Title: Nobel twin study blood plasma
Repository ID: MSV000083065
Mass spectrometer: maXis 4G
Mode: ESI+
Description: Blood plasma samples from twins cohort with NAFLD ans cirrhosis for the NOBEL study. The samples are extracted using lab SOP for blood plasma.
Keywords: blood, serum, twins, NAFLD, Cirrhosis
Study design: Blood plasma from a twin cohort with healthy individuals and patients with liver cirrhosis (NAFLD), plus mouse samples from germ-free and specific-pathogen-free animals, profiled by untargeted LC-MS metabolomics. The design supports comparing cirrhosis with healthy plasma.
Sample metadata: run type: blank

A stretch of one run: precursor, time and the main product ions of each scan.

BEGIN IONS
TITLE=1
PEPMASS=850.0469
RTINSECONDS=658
97.0669 84
149.0481 101
184.0757 78
190.0610 91
202.0058 84
223.1006 84
245.9344 150
299.9288 91
319.9330 167
338.0678 82
375.1667 76
411.9399 105
434.1751 76
494.6665 82
502.3269 130
648.9074 87
675.9797 208
789.8408 99
806.9010 103
807.9974 999
809.0208 101
850.0364 278
END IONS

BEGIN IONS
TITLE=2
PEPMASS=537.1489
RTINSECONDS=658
122.0643 201
153.0217 169
160.9802 131
191.0047 148
207.0302 219
223.0644 512
225.0447 893
226.0426 297
237.9939 145
265.0253 251
267.0021 240
283.1173 176
285.0121 427
286.0078 282
287.0118 265
299.0571 230
300.0648 251
355.0734 582
356.0690 720
371.1033 999
373.0989 169
373.2570 162
END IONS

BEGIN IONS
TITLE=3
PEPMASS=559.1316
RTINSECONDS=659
85.1006 81
115.0365 84
162.9440 110
167.8599 79
171.0007 79
175.0003 86
194.2261 84
201.0284 76
209.1187 76
213.1137 93
217.0013 76
268.9991 103
271.1690 146
298.0775 100
300.0623 79
355.0824 88
357.0650 151
369.1841 79
369.2102 88
396.2260 88
540.0878 79
559.1284 999
END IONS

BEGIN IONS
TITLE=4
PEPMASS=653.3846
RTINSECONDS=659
116.9642 93
123.0422 120
142.1694 120
163.0832 144
179.0717 103
181.1606 130
182.0904 117
197.0794 192
200.8564 120
279.1078 134
364.2129 100
383.1794 127
394.7492 127
396.2110 113
439.0331 124
445.9798 165
470.1099 120
559.2275 106
581.2874 244
621.4483 148
627.9595 158
653.3792 999
END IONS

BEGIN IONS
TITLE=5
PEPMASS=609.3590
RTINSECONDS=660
135.0063 71
142.9788 83
149.1348 81
157.0192 106
185.0112 77
197.0748 60
219.0934 66
263.1660 56
271.1542 87
287.1566 93
323.1524 64
327.1381 77
351.7952 56
353.0459 89
355.0709 60
367.1309 69
383.0439 56
430.0813 73
439.0235 60
463.3380 56
607.3246 174
609.3571 999
END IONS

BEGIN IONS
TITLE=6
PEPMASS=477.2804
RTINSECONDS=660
107.0479 101
121.0120 95
137.0646 113
140.0724 137
174.9614 116
189.0064 107
207.1332 113
247.0036 98
268.7754 113
294.8591 107
307.1113 224
326.9202 128
341.1201 116
351.1594 134
355.0450 119
363.1868 149
409.7814 110
439.2219 95
451.2307 95
475.1035 107
475.2343 146
477.2834 999
END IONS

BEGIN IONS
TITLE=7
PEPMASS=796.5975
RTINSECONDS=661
123.0824 43
136.0835 48
154.9923 42
169.0142 47
181.0681 42
184.0734 999
185.0760 219
223.0647 43
242.9445 42
260.0020 41
268.1318 46
284.0039 52
353.2007 50
420.2057 52
493.1901 43
507.2646 42
665.8566 42
670.9152 54
758.9332 47
792.6048 43
793.5973 42
794.5484 45
END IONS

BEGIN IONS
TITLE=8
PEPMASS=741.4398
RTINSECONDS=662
95.0881 267
122.0117 404
126.9756 150
160.9887 226
180.0285 178
184.0767 150
211.0622 178
238.9653 198
265.1620 158
287.1204 158
310.9561 170
334.9651 150
407.2706 222
411.8327 170
420.1877 182
443.2958 178
465.2754 170
599.5233 194
603.5323 861
604.5317 259
738.4629 166
741.4424 999
END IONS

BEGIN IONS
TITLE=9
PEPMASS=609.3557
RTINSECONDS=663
184.0615 108
223.0590 82
223.8878 105
228.0981 82
234.1537 95
237.1147 118
262.2508 82
283.2604 113
305.2038 100
343.1758 84
359.1764 84
367.2244 97
407.2780 108
433.3055 129
465.9342 87
507.3307 97
528.7488 97
529.2652 82
574.7071 103
576.2795 97
607.3126 105
609.3475 999
END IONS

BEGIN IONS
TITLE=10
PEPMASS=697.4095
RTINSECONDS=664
123.0370 112
183.0513 151
184.0741 434
197.0068 115
205.0499 112
282.8555 122
287.1140 112
308.1493 138
383.3373 122
397.2256 131
401.0016 112
419.3004 138
432.4223 128
447.2172 155
449.1998 148
487.2149 131
604.5746 122
643.9865 161
657.7959 112
671.0112 112
695.3430 122
697.4072 999
END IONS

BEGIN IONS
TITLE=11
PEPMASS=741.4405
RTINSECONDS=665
80.9459 115
86.0957 152
109.1025 155
184.0779 172
186.0774 162
225.0370 138
264.9871 128
290.0908 125
306.2763 240
311.1873 128
331.1685 142
397.6964 165
404.3108 125
410.2893 142
478.3265 192
586.6686 142
599.4990 219
600.5148 172
603.5312 810
604.5561 233
739.6990 128
741.4357 999
END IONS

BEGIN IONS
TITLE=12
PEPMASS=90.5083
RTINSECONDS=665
79.0450 116
80.0009 383
87.0032 197
88.0069 999
END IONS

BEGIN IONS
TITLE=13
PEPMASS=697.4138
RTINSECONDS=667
80.9514 108
135.0389 146
149.1441 118
159.1160 111
165.0546 150
184.0705 111
203.1072 130
223.1029 130
227.9240 108
237.1162 137
257.1150 127
268.1195 137
270.9678 111
309.1696 146
364.7675 121
401.2041 118
498.2389 115
504.6756 143
577.3252 118
672.6311 121
695.3150 115
697.4144 999
END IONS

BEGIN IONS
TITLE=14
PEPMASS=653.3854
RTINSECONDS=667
140.0752 157
143.1025 130
148.9732 123
151.1145 123
176.9866 164
195.1018 120
201.0415 120
228.9993 127
265.1341 195
338.1382 144
345.1582 140
370.2206 123
393.3028 154
403.2008 123
421.2816 127
446.2516 130
454.2301 164
502.8874 123
550.7031 133
588.9457 154
650.3271 229
653.3858 999
END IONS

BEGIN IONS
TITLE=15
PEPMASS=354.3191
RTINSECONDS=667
77.0069 62
95.0162 60
97.0166 27
97.1025 50
99.0648 44
111.0643 32
113.0798 76
115.0552 24
117.0748 101
118.0766 30
123.0476 30
131.0883 49
143.0927 27
147.0875 89
313.2943 238
314.2961 64
331.3036 999
332.3046 248
333.3026 26
349.3177 143
350.3270 30
354.3203 502
END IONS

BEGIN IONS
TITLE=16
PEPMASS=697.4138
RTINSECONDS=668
90.0660 103
101.0592 144
120.9972 114
123.0441 103
124.9990 155
125.0957 108
137.0557 94
184.0720 183
191.0130 144
196.8875 158
221.1159 108
270.0673 92
325.1852 119
367.1883 155
408.8334 92
458.2938 111
472.2512 83
487.7243 108
690.7366 92
694.1094 100
695.3552 86
697.4167 999
END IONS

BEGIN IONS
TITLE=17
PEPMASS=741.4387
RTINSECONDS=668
80.9516 82
96.0524 95
139.0760 103
163.1358 80
178.0508 80
184.0745 218
185.1145 84
194.0055 97
204.0889 173
233.0773 82
286.2742 86
337.2088 173
353.1905 121
364.1477 80
404.0268 82
411.7852 88
413.7833 90
599.5058 84
603.5327 637
604.5383 230
669.9663 78
741.4470 999
END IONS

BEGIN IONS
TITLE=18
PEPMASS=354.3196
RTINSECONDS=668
75.0278 90
77.0063 157
85.1050 37
89.0415 38
93.0389 71
95.0181 51
97.0467 28
97.1011 63
99.0635 126
103.0592 32
113.0807 43
131.0913 99
147.0848 90
295.2818 47
313.2942 291
314.2966 50
331.3039 999
332.3087 195
333.3111 42
349.3134 94
350.3188 64
354.3203 603
END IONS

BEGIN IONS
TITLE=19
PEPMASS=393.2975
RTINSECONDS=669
97.1076 66
113.0551 109
123.0286 61
125.0241 68
137.0997 76
149.0191 111
152.9782 73
184.0058 81
184.0724 233
189.0062 83
193.1219 68
239.1320 91
262.2466 71
278.9464 68
331.1801 81
349.2063 94
350.2029 131
360.2819 76
368.7603 111
391.1059 91
391.2658 101
393.3001 999
END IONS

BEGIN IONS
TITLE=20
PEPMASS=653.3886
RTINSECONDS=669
140.0482 57
193.0854 85
202.1012 78
207.0510 64
225.1007 63
233.0861 59
233.1852 82
262.8697 63
263.1969 59
315.1468 70
323.1494 71
337.1573 63
345.2109 96
407.2262 87
458.2339 63
490.8058 85
522.9094 82
539.2738 63
595.1269 61
610.1182 59
613.0594 76
653.3854 999
END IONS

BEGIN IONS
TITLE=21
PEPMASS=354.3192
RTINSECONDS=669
75.0284 53
77.0066 86
89.0435 28
95.0155 27
97.1015 43
99.0641 92
109.0324 26
113.0790 76
117.0739 115
131.0898 85
147.0867 67
149.1003 34
150.1011 35
295.2882 35
296.2827 49
313.2937 305
314.2962 52
331.3044 999
332.3067 296
333.3036 51
349.3139 110
354.3194 501
END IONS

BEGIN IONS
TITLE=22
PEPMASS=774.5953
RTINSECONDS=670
86.0983 61
125.0004 59
146.9842 98
184.0731 999
213.0305 39
226.9190 38
237.1044 37
259.9422 41
294.9896 58
301.1330 42
339.2542 50
365.1648 40
405.1893 42
560.2587 38
590.6835 44
640.0054 39
693.9948 176
720.5333 54
736.0268 42
748.4922 47
772.5900 41
774.6052 104
END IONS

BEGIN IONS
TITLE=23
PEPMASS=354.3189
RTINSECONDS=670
75.0274 102
77.0069 88
89.0470 35
95.0164 144
97.1020 54
99.0620 140
101.0426 76
111.0753 44
113.0824 45
117.0741 172
127.0948 67
147.0842 75
201.1611 39
209.0731 40
295.2887 35
313.2938 287
315.3006 48
331.3025 999
332.3033 232
333.3128 44
349.3121 197
354.3195 440
END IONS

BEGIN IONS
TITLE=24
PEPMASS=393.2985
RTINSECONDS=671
80.9482 73
130.1532 125
149.0277 103
159.1203 75
178.1313 77
184.0724 191
195.9746 86
217.1244 70
224.1360 70
263.0120 77
275.9813 70
297.1735 123
316.1176 81
321.1173 81
351.2741 92
353.2936 97
359.2853 211
368.2876 73
369.0614 73
379.3142 79
391.2118 88
393.2971 999
END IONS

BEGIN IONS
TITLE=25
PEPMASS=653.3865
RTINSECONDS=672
115.0673 96
166.0895 136
169.0909 106
170.0588 96
187.0946 215
228.1109 96
238.1213 169
281.1364 109
367.0974 112
368.2224 96
386.7771 126
391.2749 119
413.2242 129
430.3901 132
439.2152 122
467.2284 96
479.3217 126
479.7949 109
488.3372 159
579.1890 116
651.3523 119
653.3910 999
END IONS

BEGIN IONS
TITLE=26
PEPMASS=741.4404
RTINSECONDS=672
95.0863 180
121.1085 118
145.0722 112
165.1209 87
184.0748 310
197.0459 108
204.0861 141
213.9532 93
243.2123 106
255.1233 103
264.2734 359
271.1210 106
282.2774 272
290.0885 146
308.0924 222
407.2357 108
479.3230 194
599.5106 118
603.5342 999
604.5417 114
630.6271 133
741.4460 499
END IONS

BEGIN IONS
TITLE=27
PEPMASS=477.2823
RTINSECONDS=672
80.9474 486
109.0650 473
110.0730 526
137.0591 736
151.1024 486
171.0126 460
205.9541 421
249.1090 486
291.1137 512
318.0423 394
338.9438 394
339.1127 644
347.2233 460
365.1699 447
391.3072 460
396.2279 421
419.1916 512
438.8156 447
457.3391 447
474.7963 473
475.3265 749
475.3845 999
END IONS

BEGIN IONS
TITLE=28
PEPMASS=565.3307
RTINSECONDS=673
80.9469 81
184.0726 71
194.9819 95
197.0783 79
235.0284 89
237.1867 67
245.1675 130
247.0736 83
247.9625 69
309.3712 130
310.3165 103
319.0341 67
378.7884 95
379.8052 79
406.3415 73
452.2896 79
478.3462 99
545.1951 111
562.5198 75
563.0460 69
563.3853 180
565.3367 999
END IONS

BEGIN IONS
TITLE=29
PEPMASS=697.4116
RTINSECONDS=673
91.0597 68
122.0668 66
135.9281 64
136.0871 64
138.0669 63
163.1012 64
183.0689 78
184.0773 165
227.1283 73
237.1050 78
244.0193 63
256.9288 68
258.1356 89
309.1689 78
349.1661 80
365.8287 75
389.0310 70
405.2071 66
466.1678 64
620.3715 63
695.3534 110
697.4130 999
END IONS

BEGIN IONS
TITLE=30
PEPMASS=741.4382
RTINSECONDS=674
111.0387 90
123.1168 105
184.0720 201
186.0756 109
187.0797 79
204.0851 173
205.0902 92
211.0059 77
264.2730 245
290.0880 201
297.9720 76
333.1575 76
366.1334 155
412.2624 112
425.2480 92
603.5330 647
604.5397 367
632.6279 76
738.2200 94
739.3223 79
739.3663 118
741.4363 999
END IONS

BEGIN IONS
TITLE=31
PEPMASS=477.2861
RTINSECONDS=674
80.9484 113
84.9613 121
113.0581 127
125.0025 98
131.1191 107
134.9975 98
145.0623 95
153.0080 113
163.0156 130
169.0207 104
176.9171 104
193.0115 95
211.1306 107
251.0695 107
265.1075 95
291.1507 127
363.1757 173
406.9879 107
475.2202 156
475.3287 127
475.3776 118
477.2839 999
END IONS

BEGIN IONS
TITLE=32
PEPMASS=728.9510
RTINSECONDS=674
126.0560 182
137.0593 73
162.1376 73
162.9969 88
184.0733 999
186.0638 73
187.9781 67
197.0413 90
264.2683 339
317.9354 84
377.2880 80
441.2310 69
461.1664 90
544.5117 69
563.2972 77
602.5024 69
609.3987 88
627.2322 71
646.2061 69
670.3804 82
685.4568 92
727.4053 100
END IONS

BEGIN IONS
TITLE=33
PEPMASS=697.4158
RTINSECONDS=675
125.0021 71
125.0465 75
184.0767 272
197.0792 91
215.0217 71
223.0673 79
229.1219 73
255.1636 111
299.0293 79
339.1374 71
410.7800 73
423.7831 77
437.2072 97
453.3604 99
486.3617 77
551.2960 73
557.0537 75
641.5183 77
665.4074 75
688.6942 73
693.5969 77
697.4118 999
END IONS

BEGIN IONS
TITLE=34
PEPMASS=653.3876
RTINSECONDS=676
97.1028 96
117.0901 90
118.0884 74
126.0528 74
168.9506 74
220.9058 96
243.2302 92
287.1425 68
315.1433 66
321.0402 72
337.2034 66
339.1743 64
363.9572 76
403.0792 74
411.2335 80
432.2909 78
433.0298 64
487.3422 92
634.0434 62
651.4361 102
651.5212 84
653.3820 999
END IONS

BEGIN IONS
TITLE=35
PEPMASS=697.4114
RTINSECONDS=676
125.0077 94
125.0615 111
157.9996 123
173.1358 82
183.9779 84
184.0737 195
197.0799 142
199.0961 116
243.0864 130
262.1167 99
271.1118 94
271.1486 250
285.0109 89
289.1527 87
297.0807 111
325.1260 116
371.1100 96
400.1873 87
438.2355 87
623.1823 84
693.4079 96
697.4127 999
END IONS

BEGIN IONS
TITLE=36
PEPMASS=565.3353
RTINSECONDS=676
105.0721 85
162.9111 99
184.0721 107
234.9536 112
247.0894 110
248.0183 90
252.9544 88
310.3157 88
324.1442 90
327.3293 101
330.2245 112
345.2797 115
349.3164 99
372.2223 99
404.7440 107
411.1958 101
435.3084 115
435.8011 134
437.8126 90
524.8997 101
562.4483 88
565.3397 999
END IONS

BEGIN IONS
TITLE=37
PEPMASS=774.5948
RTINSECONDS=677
123.0824 58
138.0565 61
161.9793 51
179.0754 46
184.0737 999
185.0733 54
254.9737 50
264.2780 66
383.0379 50
385.2729 143
390.2741 81
399.1771 54
413.2933 56
633.5355 54
637.5377 48
674.5604 49
693.9901 336
714.5322 53
756.5435 47
771.5536 93
772.5914 61
774.5998 156
END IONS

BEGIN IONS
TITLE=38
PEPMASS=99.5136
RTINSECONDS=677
79.0008 275
80.9417 82
88.0051 779
89.0027 211
97.0101 999
98.0075 648
END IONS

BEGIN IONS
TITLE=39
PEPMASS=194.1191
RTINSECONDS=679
107.9638 263
113.9424 109
124.0874 66
127.0805 96
129.9589 106
135.0456 519
142.9713 94
151.9889 101
152.9926 78
160.9540 73
167.9574 83
170.9667 61
194.1169 999
END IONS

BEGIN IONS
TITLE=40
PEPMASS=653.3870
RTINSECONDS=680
86.0998 109
137.0084 131
161.9949 131
176.0372 103
181.1196 109
184.0803 221
205.1210 128
218.0554 106
229.9123 131
255.1266 106
268.0939 106
295.1249 115
295.9094 128
313.1566 128
332.1579 118
353.1630 180
413.3207 128
484.6765 152
503.3571 106
572.2188 112
651.6950 112
653.3868 999
END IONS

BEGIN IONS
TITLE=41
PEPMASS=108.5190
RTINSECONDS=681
87.0894 136
88.0109 592
98.0160 999
106.0181 801
END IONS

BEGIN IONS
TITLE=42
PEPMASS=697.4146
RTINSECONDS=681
81.0755 69
140.0420 91
159.1153 69
193.0849 71
199.0302 80
211.0285 84
248.0361 80
271.1193 78
271.1494 93
273.0275 102
281.1350 87
378.1836 71
383.1446 80
470.2430 84
535.2460 119
537.9339 74
630.4705 82
681.4410 91
694.1203 74
695.2859 74
695.5537 89
697.4128 999
END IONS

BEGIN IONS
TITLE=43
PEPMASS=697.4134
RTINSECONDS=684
109.0697 91
123.0401 67
184.0760 81
189.0214 67
225.0150 69
235.1004 81
256.1276 81
317.9951 89
337.1679 89
383.3276 89
385.2319 69
397.3245 67
439.8515 93
441.2094 79
447.2542 69
461.8967 83
472.3087 91
585.2836 75
651.3820 67
695.1090 102
695.3565 106
697.4099 999
END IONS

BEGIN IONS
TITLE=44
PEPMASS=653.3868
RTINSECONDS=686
123.0409 87
148.0850 91
165.0565 83
184.0700 122
208.1165 76
214.9877 80
224.0976 74
230.1457 91
237.0601 107
243.1419 70
266.9944 74
285.1328 78
319.6895 107
322.0273 89
351.1395 76
375.1593 91
397.1690 93
435.2539 74
489.7536 80
614.9969 76
615.3872 74
653.3887 999
END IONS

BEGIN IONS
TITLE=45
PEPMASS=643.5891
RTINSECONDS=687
101.0699 215
121.0155 394
125.0504 162
137.0095 223
137.0602 188
165.0536 166
168.0805 206
171.0174 587
177.1322 241
209.0839 175
215.1211 162
230.0069 162
235.1050 162
265.1418 162
291.1658 162
341.1621 162
385.1811 250
394.3177 162
422.1951 202
507.3792 197
593.2128 175
643.5934 999
END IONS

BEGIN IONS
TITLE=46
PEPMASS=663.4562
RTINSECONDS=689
147.1139 215
155.0012 235
177.0913 231
183.1312 165
239.1124 173
251.0477 239
257.1134 165
303.0885 169
311.3026 182
327.0801 528
383.1380 500
391.3130 202
429.2170 235
439.2036 409
461.3776 178
495.2635 619
496.2662 582
551.3320 367
552.3347 326
567.5114 202
607.4001 999
663.4471 793
END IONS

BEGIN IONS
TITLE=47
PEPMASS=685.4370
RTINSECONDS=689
95.0475 87
123.0425 87
140.0699 79
164.0821 99
168.9759 81
181.0876 149
226.0768 77
251.1178 85
274.0566 95
293.0400 77
313.0509 85
327.0779 119
329.2884 79
335.1922 81
353.2804 95
354.2821 129
357.1961 87
377.2372 81
524.4086 125
610.2936 95
682.3093 85
685.4307 999
END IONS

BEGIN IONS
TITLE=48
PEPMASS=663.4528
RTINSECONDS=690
137.0077 282
215.0744 127
249.1499 258
273.2572 149
327.0856 236
328.0867 171
354.9290 149
383.1445 171
407.2071 130
425.3102 133
439.2043 360
440.2105 133
495.2674 630
496.2615 242
551.3326 310
552.3286 146
601.4598 152
607.4045 431
627.6966 143
661.4687 130
661.9141 140
663.4614 999
END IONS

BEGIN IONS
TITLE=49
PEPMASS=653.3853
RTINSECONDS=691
137.0566 66
140.0448 68
163.0750 65
191.1293 63
249.0213 60
274.0720 63
294.0640 63
309.2808 60
339.1247 61
371.0377 60
373.8899 61
383.1552 81
398.2610 83
421.2584 63
422.0758 75
424.7870 101
502.0679 66
534.3506 65
567.3976 61
604.1907 66
609.1949 60
653.3859 999
END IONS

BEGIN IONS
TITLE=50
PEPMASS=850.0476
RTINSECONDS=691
177.0037 91
184.0736 417
202.9401 93
243.1380 82
247.9385 82
256.1365 89
309.9697 89
361.9081 82
411.9399 104
432.9199 104
459.2250 87
465.2421 87
478.3293 145
525.8929 85
675.9882 191
686.4521 91
693.9797 91
807.9994 999
808.2634 87
809.0021 259
847.6315 100
850.0468 180
END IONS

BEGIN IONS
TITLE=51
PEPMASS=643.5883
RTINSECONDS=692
83.0105 303
118.9998 555
123.9970 326
137.0115 659
153.0070 488
155.0222 703
161.0907 392
171.0127 562
211.0932 340
255.1267 370
263.1282 311
361.1703 303
363.2127 296
368.1646 296
391.3059 621
393.1835 289
407.3334 296
601.4838 488
601.5223 303
629.7631 377
641.3091 363
643.5841 999
END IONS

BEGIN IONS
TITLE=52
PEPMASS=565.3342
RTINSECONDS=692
91.0590 108
102.0671 108
137.0593 105
137.1013 108
213.9757 144
243.0884 108
249.0624 120
275.0991 120
289.8861 126
307.8979 108
311.3268 123
393.2250 105
393.3037 117
406.3463 105
408.2681 105
463.2409 152
505.3539 105
536.6035 111
541.5909 144
563.2720 182
563.4254 108
565.3328 999
END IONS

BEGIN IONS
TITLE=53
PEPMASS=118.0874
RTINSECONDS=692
75.9502 19
76.9357 21
90.0057 22
92.0613 15
98.0176 20
103.9605 15
104.9387 34
118.0873 999
END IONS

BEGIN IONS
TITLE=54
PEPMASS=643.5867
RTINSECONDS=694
99.0463 141
121.0144 365
137.0089 339
158.9846 106
171.0122 247
184.0745 207
204.0436 138
265.1790 132
267.1221 192
293.0967 121
309.1357 192
329.1572 115
330.1402 121
333.1331 118
391.3098 118
393.2322 123
397.2152 115
475.4114 158
482.3426 121
601.4915 112
627.5997 115
643.5897 999
END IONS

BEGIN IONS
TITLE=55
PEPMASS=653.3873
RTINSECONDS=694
89.0610 62
111.0790 48
135.0425 54
138.0650 51
155.0324 54
163.0756 61
183.0878 83
184.1327 65
196.9690 51
205.0848 56
221.0825 59
244.0879 54
287.0182 62
295.1286 50
345.1497 62
399.2643 61
403.2281 50
478.9746 51
509.2122 54
587.1614 61
649.4276 83
653.3842 999
END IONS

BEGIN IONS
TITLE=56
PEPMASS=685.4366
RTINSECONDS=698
83.0869 35
125.0550 38
149.9705 38
170.9934 35
184.0715 94
262.0451 37
267.0017 40
279.0716 38
281.1310 43
313.2980 38
323.1161 41
353.2958 155
373.1184 43
383.0656 36
383.1679 38
640.9886 39
644.3715 40
653.4749 37
683.0084 41
683.3168 41
683.3900 45
685.4358 999
END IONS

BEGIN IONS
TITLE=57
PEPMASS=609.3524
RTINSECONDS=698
97.1006 68
113.1314 78
117.0886 92
179.0667 122
181.0842 117
205.1625 89
211.0981 72
241.8941 87
243.1228 128
261.2056 102
371.1065 85
372.0934 85
385.8847 81
404.9255 91
435.2705 70
442.3471 70
563.2430 72
565.3995 78
606.4837 126
607.3350 133
607.5843 94
609.3547 999
END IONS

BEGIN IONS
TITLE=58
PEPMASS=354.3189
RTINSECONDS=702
75.0268 63
77.0066 155
95.0175 123
99.0628 86
111.0615 39
111.1151 40
117.0755 95
121.0697 38
127.0941 62
129.0787 53
131.0887 95
145.1056 37
147.0842 141
261.0288 44
295.2836 101
313.2943 428
314.2974 108
331.3035 999
332.3078 281
333.3095 45
349.3130 92
354.3215 465
END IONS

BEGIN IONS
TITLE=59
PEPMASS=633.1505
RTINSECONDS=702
184.0715 28
223.0637 34
224.0692 70
225.0670 78
226.0651 48
227.0421 26
266.9782 41
287.0099 51
299.0666 42
302.0643 33
344.0164 26
355.0838 45
357.0670 96
359.0373 36
371.0967 62
372.1042 40
373.0996 73
375.0991 32
451.2628 26
630.5576 40
631.4050 39
633.1505 999
END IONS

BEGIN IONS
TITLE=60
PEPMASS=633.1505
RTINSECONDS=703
167.0583 15
207.0329 16
223.0646 31
225.0545 38
226.0457 16
227.0406 23
229.0387 13
283.0516 15
287.0092 14
287.1606 14
297.0818 22
299.0633 23
300.0647 16
301.0613 25
357.0649 37
371.1012 29
372.1026 25
373.0939 56
431.0877 14
447.1273 13
631.3228 13
633.1498 999
END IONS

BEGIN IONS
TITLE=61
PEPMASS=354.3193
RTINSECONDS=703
75.0277 75
77.0079 144
93.0383 78
95.0169 103
99.0645 155
101.0424 64
103.0596 68
113.0807 204
117.0750 133
129.0785 79
131.0908 232
132.0918 76
147.0859 121
149.0980 71
155.1301 93
313.2930 404
314.2923 83
331.3035 999
332.3065 232
333.3062 72
349.3141 179
354.3219 451
END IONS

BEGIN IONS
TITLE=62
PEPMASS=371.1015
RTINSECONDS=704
83.0861 151
95.0868 159
113.0549 216
129.0576 249
149.1241 171
153.1647 155
154.9980 155
181.0887 188
235.0071 163
258.9799 159
266.9924 465
267.9957 204
283.0544 200
285.0075 184
287.0019 212
299.0641 175
355.0717 999
356.0675 420
357.0800 249
369.1574 232
369.1870 465
369.3460 241
END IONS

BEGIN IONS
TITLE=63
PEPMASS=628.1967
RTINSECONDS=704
149.0463 190
191.0031 114
207.0336 236
223.0637 684
224.0668 169
225.0448 460
266.9972 194
281.0514 333
285.0114 339
297.0900 117
299.0607 566
300.0604 128
355.0710 473
356.0656 273
357.0674 116
359.0310 242
371.1020 999
372.1052 381
373.1007 200
445.1194 246
446.1184 200
625.3152 113
END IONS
